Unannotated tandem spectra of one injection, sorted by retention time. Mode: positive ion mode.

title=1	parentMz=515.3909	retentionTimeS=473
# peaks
515.3909 <100>
455.3267 <13>
395.2057 <7>
397.2587 <6>
437.3103 <6>
351.1973 <6>
239.2380 <6>
481.8725 <6>
496.2561 <6>
378.2404 <6>

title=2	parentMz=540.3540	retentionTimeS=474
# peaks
540.3557 <100>
500.6018 <18>
199.1269 <16>
529.3699 <15>
235.1307 <13>
223.0963 <12>
211.1207 <12>
226.9477 <12>
534.5157 <11>
431.2961 <10>

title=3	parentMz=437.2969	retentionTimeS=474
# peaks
437.2940 <100>
389.8555 <15>
401.2435 <12>
184.8849 <11>
398.2550 <11>
323.2614 <10>
378.1863 <10>
301.2249 <10>
369.1949 <10>
420.3306 <10>

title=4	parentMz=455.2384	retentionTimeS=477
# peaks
455.2435 <100>
452.7801 <8>
347.1657 <7>
453.3624 <6>
142.9385 <6>
348.6990 <6>
345.1809 <5>
327.2192 <5>
370.2971 <5>
188.9993 <5>

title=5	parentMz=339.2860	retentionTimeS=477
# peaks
339.2861 <100>
219.2131 <8>
337.1006 <8>
337.2363 <8>
308.9695 <8>
282.2775 <7>
218.2064 <6>
151.1519 <6>
319.1343 <6>
209.0925 <6>

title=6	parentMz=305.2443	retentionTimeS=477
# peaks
305.2458 <100>
84.0137 <12>
170.1729 <12>
173.1325 <10>
105.0673 <8>

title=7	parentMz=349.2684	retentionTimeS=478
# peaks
349.2693 <100>
347.2529 <7>
344.2463 <6>
138.0096 <6>
306.2680 <6>
317.0580 <6>
328.3341 <6>
287.9843 <6>
279.2064 <6>
76.8836 <5>

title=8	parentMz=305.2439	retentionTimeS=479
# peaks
305.2430 <100>
247.1211 <34>
107.0904 <27>
123.0376 <24>
303.2066 <24>
238.1402 <22>
303.1400 <21>
235.1367 <20>
107.1399 <16>
246.1209 <10>

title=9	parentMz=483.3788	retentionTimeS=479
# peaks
483.3804 <100>
481.3622 <42>
385.3374 <18>
440.0697 <14>
481.2546 <14>
481.3051 <14>
158.0959 <12>
481.5664 <12>
249.2343 <12>
413.3007 <10>

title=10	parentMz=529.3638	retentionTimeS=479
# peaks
529.3700 <100>
463.2066 <69>
526.3470 <46>
321.2068 <42>
229.1326 <35>
327.2346 <33>
195.1419 <32>
233.1449 <31>
296.1505 <30>
527.3475 <30>

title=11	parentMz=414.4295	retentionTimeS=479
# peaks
414.4315 <100>
349.2837 <38>
396.4234 <30>
287.3358 <28>
327.2202 <25>
153.0566 <24>
397.4290 <23>
305.2444 <22>
96.1105 <21>
394.4034 <17>

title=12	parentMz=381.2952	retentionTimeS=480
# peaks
381.2964 <100>
315.2294 <22>
316.2276 <7>
311.7885 <5>
364.3272 <5>
204.8119 <5>
339.1906 <4>
334.0818 <4>
333.2311 <4>
379.2201 <4>

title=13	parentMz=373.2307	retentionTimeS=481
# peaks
373.2333 <100>
277.1710 <33>
327.2287 <30>
328.2290 <23>
332.1856 <23>
371.4122 <22>
352.3654 <22>
318.1464 <21>
371.2432 <20>
225.7408 <19>

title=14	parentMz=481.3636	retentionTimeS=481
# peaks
481.3657 <100>
479.3420 <62>
237.2226 <18>
163.1456 <14>
398.3344 <13>
321.2067 <13>
156.1375 <12>
386.9956 <12>
479.4067 <12>
315.2915 <12>

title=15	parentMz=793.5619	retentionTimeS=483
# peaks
793.5639 <100>
315.2252 <25>
316.2289 <16>
718.1140 <15>
791.5365 <14>
791.9941 <14>
709.5951 <13>
482.3748 <13>
727.9987 <12>
511.3415 <12>

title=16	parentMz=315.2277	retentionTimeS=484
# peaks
315.2257 <100>
77.0791 <17>
272.2692 <17>
290.2717 <17>
189.8238 <12>
313.3580 <12>

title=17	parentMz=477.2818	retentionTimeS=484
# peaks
397.3288 <100>
398.3335 <56>
475.3152 <51>
477.2815 <49>
474.3331 <35>
398.2151 <32>
414.8885 <31>
474.9897 <29>
306.9054 <26>
219.1099 <26>

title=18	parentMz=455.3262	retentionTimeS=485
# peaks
455.3282 <100>
452.3081 <53>
341.3167 <44>
302.7773 <40>
113.1321 <39>
173.1508 <38>
231.2003 <38>
214.1568 <37>
295.0284 <37>
329.2197 <37>

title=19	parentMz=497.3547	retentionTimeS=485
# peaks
497.3599 <100>
226.9512 <78>
439.3175 <35>
466.3197 <34>
495.3398 <30>
309.6663 <27>
396.3351 <26>
381.2708 <25>
299.0176 <22>
467.3261 <22>

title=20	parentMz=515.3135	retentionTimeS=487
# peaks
515.3187 <100>
211.0844 <25>
381.2991 <25>
377.3199 <23>
321.1644 <23>
513.3746 <22>
513.2909 <22>
382.2896 <21>
419.3317 <21>
478.2750 <21>

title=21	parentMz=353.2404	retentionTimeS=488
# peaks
353.2453 <100>
331.3037 <28>
351.2878 <16>
315.2253 <14>
247.2373 <11>
226.9750 <10>
240.9653 <9>
315.3098 <9>
332.3096 <8>
220.7838 <8>

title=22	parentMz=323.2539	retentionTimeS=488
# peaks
323.2564 <100>
265.1443 <24>
124.0843 <22>
252.8835 <21>
149.1303 <20>
321.2709 <20>
242.8661 <17>
284.1334 <16>
190.9940 <15>
184.8905 <11>

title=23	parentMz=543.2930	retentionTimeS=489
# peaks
543.2919 <100>
511.2802 <14>
270.9743 <14>
540.3724 <11>
266.0659 <11>
423.3322 <11>
518.4290 <11>
270.2671 <10>
230.9204 <10>
523.2893 <10>

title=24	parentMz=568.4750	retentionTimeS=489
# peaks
362.9318 <100>
568.4772 <99>
551.4541 <98>
394.2506 <44>
485.3754 <41>
566.8687 <40>
337.3396 <38>
90.9811 <36>
158.9660 <36>
496.9183 <36>

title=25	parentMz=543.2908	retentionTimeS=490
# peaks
543.2900 <100>
142.9389 <56>
125.9895 <42>
258.0403 <34>
362.9339 <34>
333.0506 <33>
385.2409 <28>
402.2976 <28>
350.2775 <27>
517.2061 <26>

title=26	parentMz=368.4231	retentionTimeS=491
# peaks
368.4243 <100>
95.0872 <10>
276.0300 <9>
285.2319 <8>
135.0217 <8>
299.2695 <8>
366.1447 <8>
337.2956 <6>
118.0753 <6>
180.1583 <5>

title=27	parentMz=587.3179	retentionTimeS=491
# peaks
587.3199 <100>
568.0247 <18>
583.7080 <17>
142.9408 <17>
507.3698 <16>
468.3747 <15>
266.1113 <14>
583.8755 <13>
550.3606 <12>
483.3646 <11>

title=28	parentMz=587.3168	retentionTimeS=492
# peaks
587.3216 <100>
142.9392 <11>
467.3740 <11>
568.3639 <9>
571.4672 <8>
566.3354 <8>
583.8661 <8>
419.3035 <8>
568.0178 <7>
345.0763 <7>

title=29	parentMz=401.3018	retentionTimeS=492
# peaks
401.3026 <100>
399.2041 <25>
399.3404 <19>
398.3331 <18>
291.1172 <16>
341.2325 <16>
182.9337 <13>
296.2093 <12>
363.2879 <8>
357.2323 <7>

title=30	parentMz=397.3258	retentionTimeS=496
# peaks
397.3294 <100>
291.2696 <10>
281.2218 <10>
352.2574 <10>
353.7531 <10>
153.1182 <9>
395.2816 <9>
271.2488 <7>
394.3325 <7>
282.7024 <5>

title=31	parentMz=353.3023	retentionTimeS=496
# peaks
353.2999 <100>
331.3135 <58>
307.2473 <36>
295.2847 <26>
101.0426 <19>
350.3250 <18>
309.1410 <16>
351.1861 <16>
313.3107 <15>
287.2077 <15>

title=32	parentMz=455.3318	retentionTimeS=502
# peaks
455.3303 <100>
265.9810 <17>
355.2562 <14>
411.2968 <14>
453.2823 <13>
344.1946 <11>
405.3447 <10>
263.8689 <8>
416.6869 <6>
127.0146 <2>

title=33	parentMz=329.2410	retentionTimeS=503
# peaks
329.2438 <100>
168.9574 <16>
286.2803 <16>
96.8849 <15>
104.0822 <14>
268.2777 <14>
269.2696 <12>
327.1848 <10>
284.8317 <8>
321.6606 <8>

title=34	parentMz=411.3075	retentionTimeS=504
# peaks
411.3036 <100>
166.1211 <30>
409.2329 <29>
209.1820 <24>
343.1211 <24>
135.1233 <21>
223.2096 <20>
273.2656 <20>
306.9686 <20>
98.0994 <20>

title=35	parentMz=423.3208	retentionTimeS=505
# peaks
356.0969 <100>
421.2470 <96>
192.1813 <92>
341.2013 <90>
245.1822 <81>
116.9554 <79>
201.1571 <79>
203.1777 <79>
385.2364 <79>
107.0803 <75>

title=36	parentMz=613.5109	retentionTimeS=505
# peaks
329.2411 <100>
329.2833 <24>
321.7247 <23>
255.2309 <22>
545.1612 <22>
330.2453 <18>
611.4631 <17>
479.1722 <17>
597.4335 <16>
551.4060 <15>

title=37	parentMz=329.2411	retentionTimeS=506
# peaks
329.2416 <100>
286.2786 <38>
267.2727 <26>
327.2347 <17>
304.2855 <14>
269.7692 <13>
326.0908 <13>
170.9265 <12>
267.8993 <12>
287.1807 <11>

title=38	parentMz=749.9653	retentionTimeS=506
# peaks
749.9677 <100>
747.4691 <19>
321.8707 <17>
371.2206 <15>
399.2962 <15>
568.4395 <14>
747.5256 <14>
416.2599 <13>
226.9532 <13>
345.2178 <13>

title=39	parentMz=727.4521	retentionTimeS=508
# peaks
727.4502 <100>
301.1306 <28>
707.6872 <28>
725.7713 <27>
200.9479 <25>
725.4389 <25>
227.2024 <24>
262.1672 <24>
226.9572 <23>
725.3478 <22>

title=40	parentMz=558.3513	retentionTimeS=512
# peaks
524.3589 <100>
524.8566 <66>
525.3607 <63>
524.2627 <23>
491.2136 <22>
354.9521 <18>
314.1725 <18>
524.2308 <18>
555.5308 <17>
493.3386 <15>

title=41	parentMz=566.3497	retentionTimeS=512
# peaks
430.9044 <100>
532.8536 <65>
362.9231 <51>
563.2744 <29>
566.3425 <28>
294.9420 <28>
507.1289 <27>
532.3353 <26>
363.9098 <21>
377.2347 <21>

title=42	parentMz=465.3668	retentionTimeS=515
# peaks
465.3714 <100>
463.3455 <40>
319.1738 <26>
137.0550 <23>
249.1059 <22>
327.2099 <21>
383.2974 <19>
463.2933 <19>
247.2278 <19>
197.0793 <18>

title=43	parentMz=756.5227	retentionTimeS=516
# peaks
756.5215 <100>
754.5505 <25>
747.6516 <21>
746.8844 <19>
327.0626 <17>
642.8918 <16>
360.3502 <15>
419.3431 <14>
692.8349 <14>
375.1739 <13>

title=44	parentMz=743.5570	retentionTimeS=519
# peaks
743.5629 <100>
413.2661 <53>
649.0668 <46>
685.0828 <43>
472.8924 <41>
711.9137 <37>
613.4758 <35>
740.9764 <35>
728.0040 <35>
425.3150 <33>

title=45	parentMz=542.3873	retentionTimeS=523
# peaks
185.1320 <100>
289.2433 <85>
214.1553 <55>
243.1812 <55>
272.1971 <52>
487.3186 <50>
302.2269 <49>
486.3745 <46>
371.2380 <44>
138.1031 <43>

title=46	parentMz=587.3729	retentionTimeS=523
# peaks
553.3813 <100>
553.8807 <36>
554.3820 <32>
555.3574 <12>
554.8942 <11>
551.8593 <9>
519.2711 <7>
553.5438 <7>
552.7527 <7>
553.9589 <7>

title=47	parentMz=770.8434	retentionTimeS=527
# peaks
498.9013 <100>
634.8806 <97>
226.9521 <87>
430.9091 <83>
566.8844 <52>
505.3117 <45>
329.1391 <43>
158.9633 <40>
754.4697 <40>
227.9326 <39>

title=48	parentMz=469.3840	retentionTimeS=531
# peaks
469.3853 <100>
467.3533 <5>
175.1890 <4>
450.4304 <4>
284.0794 <4>
250.2644 <4>
200.9453 <3>
367.4264 <3>
366.1799 <3>
466.3755 <3>

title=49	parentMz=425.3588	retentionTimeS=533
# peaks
425.3593 <100>
338.0303 <11>
336.0207 <11>
421.8994 <11>
205.1999 <10>
226.9480 <10>
318.2145 <9>
218.9217 <9>
422.3237 <9>
309.2464 <9>

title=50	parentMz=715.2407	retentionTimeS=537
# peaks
164.9215 <100>
300.8980 <53>
647.2568 <52>
648.2531 <50>
142.9384 <46>
712.5004 <42>
118.1057 <37>
158.9735 <33>
715.2346 <33>
147.1248 <31>

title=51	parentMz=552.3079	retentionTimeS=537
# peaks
142.9385 <100>
511.2809 <90>
512.2862 <74>
550.6287 <23>
109.0980 <21>
513.2947 <19>
529.3019 <16>
530.2983 <16>
517.2831 <14>
529.2559 <13>

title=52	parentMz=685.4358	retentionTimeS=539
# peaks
685.4301 <100>
227.2092 <36>
683.6063 <34>
666.7060 <28>
120.0233 <27>
155.0679 <26>
602.4605 <26>
440.2213 <26>
665.0471 <26>
662.0633 <25>

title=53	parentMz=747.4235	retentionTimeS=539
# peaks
747.4198 <100>
270.9709 <33>
627.4937 <32>
744.4772 <29>
637.3029 <28>
667.5131 <27>
745.1888 <25>
678.8012 <24>
727.6250 <24>
517.2739 <24>

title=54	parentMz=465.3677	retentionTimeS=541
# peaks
465.3705 <100>
362.9271 <9>
226.9212 <4>
226.9662 <4>
401.3067 <4>
463.4070 <4>
221.1835 <4>
287.1983 <4>
329.2404 <4>
395.1242 <4>

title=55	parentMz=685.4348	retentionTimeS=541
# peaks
685.4410 <100>
642.4027 <20>
364.3625 <18>
549.2917 <17>
430.9182 <17>
547.4274 <17>
142.8257 <16>
279.1303 <16>
683.6634 <16>
583.4001 <15>

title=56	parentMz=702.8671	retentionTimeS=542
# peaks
430.9157 <100>
362.9268 <47>
158.9698 <32>
498.9020 <24>
566.8843 <21>
644.1089 <21>
700.4589 <19>
226.9546 <18>
670.4524 <18>
311.2203 <18>

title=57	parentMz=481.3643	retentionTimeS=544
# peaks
481.3655 <100>
365.2821 <57>
441.3007 <47>
407.2938 <34>
463.3594 <32>
366.2871 <30>
217.1261 <30>
451.4073 <29>
423.3249 <28>
116.0531 <22>

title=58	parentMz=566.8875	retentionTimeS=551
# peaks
226.9512 <100>
362.9233 <97>
430.9190 <85>
498.9026 <31>
294.9450 <25>
364.9245 <22>
431.9084 <21>
564.4894 <20>
252.2950 <19>
329.2689 <19>

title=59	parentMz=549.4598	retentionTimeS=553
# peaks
549.4646 <100>
511.2944 <24>
277.2173 <20>
299.3554 <19>
277.1386 <19>
547.3884 <18>
546.4031 <16>
95.0794 <16>
449.8737 <16>
531.3784 <15>

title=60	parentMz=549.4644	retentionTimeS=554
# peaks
549.4653 <100>
277.2185 <37>
392.2687 <25>
464.4011 <21>
547.3634 <21>
226.9524 <20>
546.3808 <19>
511.2744 <17>
485.2387 <16>
512.2700 <16>

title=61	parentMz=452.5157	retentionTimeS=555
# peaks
452.5198 <100>
261.0155 <51>
249.1531 <33>
228.2732 <26>
298.8114 <23>
413.2692 <23>
260.0325 <22>
270.3060 <22>
227.2030 <21>
450.3508 <20>

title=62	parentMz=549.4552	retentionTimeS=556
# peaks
549.4622 <100>
547.4174 <24>
79.9288 <22>
529.2919 <21>
413.2604 <21>
547.3464 <19>
137.1294 <19>
239.2226 <19>
308.3087 <18>
296.2533 <17>

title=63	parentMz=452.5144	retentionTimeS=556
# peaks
452.5179 <100>
148.9042 <28>
228.2638 <23>
413.2611 <22>
219.8500 <20>
427.2918 <20>
435.3479 <20>
320.8646 <19>
440.7548 <17>
270.3055 <17>

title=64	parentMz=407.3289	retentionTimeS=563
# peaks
407.3296 <100>
269.9884 <50>
339.0114 <42>
226.9628 <35>
379.1895 <34>
342.4096 <34>
369.0421 <31>
169.8432 <30>
199.1607 <30>
293.2568 <28>

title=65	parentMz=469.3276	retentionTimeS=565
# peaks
469.3313 <100>
466.3740 <22>
467.2996 <22>
356.1950 <17>
129.9815 <13>
400.2920 <13>
329.1789 <12>
467.5447 <12>
467.8093 <12>
243.2324 <11>

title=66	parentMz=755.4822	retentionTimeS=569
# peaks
711.3794 <100>
755.4792 <92>
712.3831 <68>
226.9477 <50>
752.6199 <42>
654.3290 <41>
694.3508 <40>
733.4492 <38>
732.1561 <35>
305.2550 <34>

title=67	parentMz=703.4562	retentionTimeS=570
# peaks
669.4617 <100>
669.9691 <77>
430.9160 <71>
158.9643 <28>
498.9068 <23>
362.9287 <23>
226.9544 <21>
670.4639 <17>
566.8862 <13>
670.9646 <13>

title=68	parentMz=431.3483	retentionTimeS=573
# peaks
226.9518 <100>
158.9672 <19>
228.9494 <11>
429.3275 <10>
193.8766 <7>
294.9291 <6>
227.9387 <6>
227.9657 <6>
431.3542 <5>
295.9457 <5>

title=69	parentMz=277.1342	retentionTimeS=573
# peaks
253.0292 <100>
275.1344 <85>
263.1487 <59>
256.0649 <54>

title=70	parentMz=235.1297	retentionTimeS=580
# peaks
235.1319 <100>
135.0541 <24>
151.8628 <22>
222.1171 <22>
222.8949 <17>
135.1212 <11>

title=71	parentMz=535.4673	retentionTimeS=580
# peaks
535.4692 <100>
226.9509 <41>
430.9217 <41>
275.2007 <40>
487.3199 <36>
219.8596 <35>
249.1787 <35>
533.4631 <33>
132.1120 <32>
299.0494 <32>

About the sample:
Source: Homo sapiens
Mass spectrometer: maXis
Preparation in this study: Skin swabs extracted in 50% ethanol, analysed by LC-MS/MS on a Bruker maXis qTOF.
Time: day 7
Material: facial skin swab
Study: 3D molecular analysis of skin surface Time Course -man-Face. MS/MS Data
Accession: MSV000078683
